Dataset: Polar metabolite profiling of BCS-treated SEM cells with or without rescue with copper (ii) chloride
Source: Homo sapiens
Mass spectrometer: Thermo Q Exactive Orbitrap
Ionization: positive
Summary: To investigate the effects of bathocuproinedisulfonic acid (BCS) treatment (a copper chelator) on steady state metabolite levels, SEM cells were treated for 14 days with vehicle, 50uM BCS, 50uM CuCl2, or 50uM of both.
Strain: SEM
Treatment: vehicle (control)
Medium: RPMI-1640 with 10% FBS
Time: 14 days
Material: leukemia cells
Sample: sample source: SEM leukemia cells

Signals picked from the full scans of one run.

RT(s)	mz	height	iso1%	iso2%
169	130.086	5.2e5	-	-
169	100.076	4.9e5	-	-
169	165.048	2.0e5	-	-
169	188.038	1.7e5	-	-
169	144.102	1.1e5	-	-
169	313.048	9.6e4	-	-
169	211.060	9.1e4	-	-
169	229.154	8.8e4	-	-
169	225.160	8.1e4	-	-
169	151.050	7.1e4	-	-
169	282.132	7.1e4	-	-
169	192.138	6.7e4	-	-
170	376.058	2.8e5	-	-
170	164.143	2.6e5	-	-
170	489.089	1.7e5	-	-
170	131.082	1.6e5	-	-
170	449.336	1.3e5	-	-
170	290.268	1.3e5	-	-
170	136.100	1.2e5	-	-
170	435.218	1.2e5	-	-
170	217.107	1.2e5	-	-
170	223.096	1.1e5	-	-
170	120.081	9.4e4	-	-
170	225.039	7.2e4	-	-
170	537.191	6.7e4	-	-
172	158.027	2.5e5	-	-
172	206.066	1.1e5	-	-
172	199.144	9.6e4	-	-
172	307.037	9.6e4	-	-
172	113.107	8.2e4	-	-
173	568.989	2.9e5	-	-
173	219.026	1.5e5	-	-
173	136.062	1.4e5	-	-
173	235.068	9.4e4	-	-
175	298.096	6.9e5	-	-
175	175.053	6.6e5	-	-
175	232.081	2.2e5	-	-
175	338.079	2.0e5	-	-
175	192.069	1.7e5	-	-
175	347.079	1.5e5	-	-
175	133.076	1.3e5	-	-
175	236.103	9.5e4	-	-
175	245.194	9.4e4	-	-
175	178.061	9.1e4	-	-
175	257.076	9.0e4	-	-
175	314.341	8.8e4	-	-
176	355.062	6.3e5	23	-
176	157.061	5.2e5	-	-
176	208.154	4.4e5	-	-
176	72.044	4.1e5	-	-
176	184.060	3.3e5	-	-
176	355.004	2.5e5	-	-
176	174.076	2.4e5	-	-
176	166.086	2.3e5	-	-
176	235.107	2.2e5	-	-
176	157.049	2.1e5	-	-
176	349.109	2.0e5	-	-
176	182.092	1.9e5	-	-
176	90.055	1.5e5	-	-
176	180.065	1.5e5	-	-
176	100.039	1.5e5	-	-
176	296.087	1.4e5	-	-
176	128.051	1.2e5	-	-
176	341.042	1.2e5	-	-
176	537.020	9.3e4	-	-
176	114.055	9.3e4	-	-
176	229.034	8.3e4	-	-
176	230.175	7.5e4	-	-
178	475.073	7.7e5	21	-
178	134.081	5.8e5	-	-
178	211.071	3.4e5	-	-
178	324.064	3.3e5	-	-
178	110.071	3.3e5	-	-
178	135.055	2.6e5	-	-
178	189.066	2.3e5	-	-
178	140.071	2.3e5	-	-
178	184.097	1.5e5	-	-
178	188.128	1.4e5	-	-
178	224.103	1.1e5	-	-
178	155.075	1.0e5	-	-
178	212.055	9.9e4	-	-
178	255.170	9.2e4	-	-
178	340.112	8.8e4	-	-
178	228.086	8.1e4	-	-
178	225.123	7.1e4	-	-
178	156.079	7.1e4	-	-
178	257.113	6.9e4	-	-
178	256.175	6.8e4	-	-
179	163.039	7.6e5	-	-
179	181.049	7.6e5	-	-
179	152.082	3.9e5	-	-
179	196.060	3.0e5	-	-
179	160.133	2.1e5	-	-
179	159.076	1.3e5	-	-
179	455.177	1.1e5	-	-
179	243.097	1.0e5	-	-
179	139.039	9.8e4	-	-
179	123.040	8.0e4	-	-
179	150.055	8.0e4	-	-
179	214.984	7.9e4	-	-
179	270.148	6.1e4	-	-
181	189.087	1.8e5	-	-
181	218.081	1.2e5	-	-
181	202.107	9.0e4	-	-
181	268.093	7.9e4	-	-
181	176.082	7.4e4	-	-
182	200.055	4.2e5	-	-
182	503.230	6.6e4	-	-
184	235.060	4.4e5	-	-
184	186.124	6.8e4	-	-
184	192.138	6.6e4	-	-
184	181.122	6.0e4	-	-
185	125.017	4.8e5	-	-
185	203.175	3.8e5	-	-
185	142.043	3.0e5	-	-
185	273.108	2.0e5	-	-
185	428.383	9.1e4	-	-
185	216.050	7.3e4	-	-
185	154.097	7.2e4	-	-
185	257.149	7.2e4	-	-
187	246.170	5.9e5	-	-
187	141.102	1.2e5	-	-
187	504.887	6.9e4	-	-
188	307.099	2.2e5	-	-
188	120.065	1.7e5	-	-
188	167.093	1.2e5	-	-
188	387.104	8.7e4	-	-
188	164.082	7.7e4	-	-
188	280.162	6.9e4	-	-
188	367.004	6.7e4	-	-
190	409.014	1.9e5	-	-
190	326.086	1.0e5	-	-
190	561.968	9.0e4	-	-
190	249.185	6.3e4	-	-
191	214.071	2.3e5	-	-
191	215.139	1.5e5	-	-
191	145.043	1.4e5	-	-
191	157.170	1.4e5	-	-
191	112.039	1.0e5	-	-
191	213.076	8.3e4	-	-
191	136.076	6.9e4	-	-
191	109.101	6.2e4	-	-
193	130.050	3.1e5	-	-
193	262.995	2.6e5	-	-
193	138.055	2.1e5	-	-
193	247.021	2.0e5	-	-
193	250.093	8.7e4	-	-
193	762.989	6.8e4	-	-
193	137.096	6.7e4	-	-
196	113.023	3.8e5	-	-
196	128.071	2.9e5	-	-
196	212.103	2.5e5	-	-
196	257.066	2.1e5	-	-
196	529.999	1.5e5	-	-
196	386.046	1.4e5	-	-
196	121.028	8.3e4	-	-
197	498.879	4.5e5	-	-
197	146.081	2.1e5	-	-
197	253.082	1.7e5	-	-
197	148.097	1.4e5	-	-
197	237.087	1.0e5	-	-
197	186.149	9.7e4	-	-
197	233.092	9.7e4	-	-
197	500.875	9.4e4	-	-
197	157.069	8.7e4	-	-
197	259.128	7.9e4	-	-
199	190.097	6.3e5	-	-
199	140.082	2.7e5	-	-
199	761.985	1.8e5	-	-
199	626.008	1.3e5	-	-
199	164.067	7.5e4	-	-
200	215.102	7.4e5	10	-
200	97.076	5.9e5	-	-
200	255.050	5.8e5	-	-
200	187.071	5.1e5	-	-
200	225.039	3.1e5	-	-
200	199.108	2.8e5	-	-
200	188.092	1.6e5	-	-
200	119.060	1.3e5	-	-
200	286.248	1.2e5	-	-
200	282.206	1.1e5	-	-
200	472.914	1.1e5	-	-
200	519.259	1.0e5	-	-
200	124.076	8.9e4	-	-
202	202.071	2.6e5	-	-
202	473.030	9.1e4	-	-
202	499.881	8.8e4	-	-
202	189.123	7.6e4	-	-
203	162.076	5.4e5	-	-
203	170.045	3.9e5	21	-
203	248.058	1.5e5	-	-
203	272.060	1.2e5	-	-
203	219.076	8.7e4	-	-
203	239.128	8.3e4	-	-
203	926.819	7.6e4	-	-
205	150.074	3.0e5	-	-
205	255.097	2.3e5	-	-
205	204.123	2.1e5	-	-
205	483.907	1.9e5	-	-
205	224.055	1.8e5	-	-
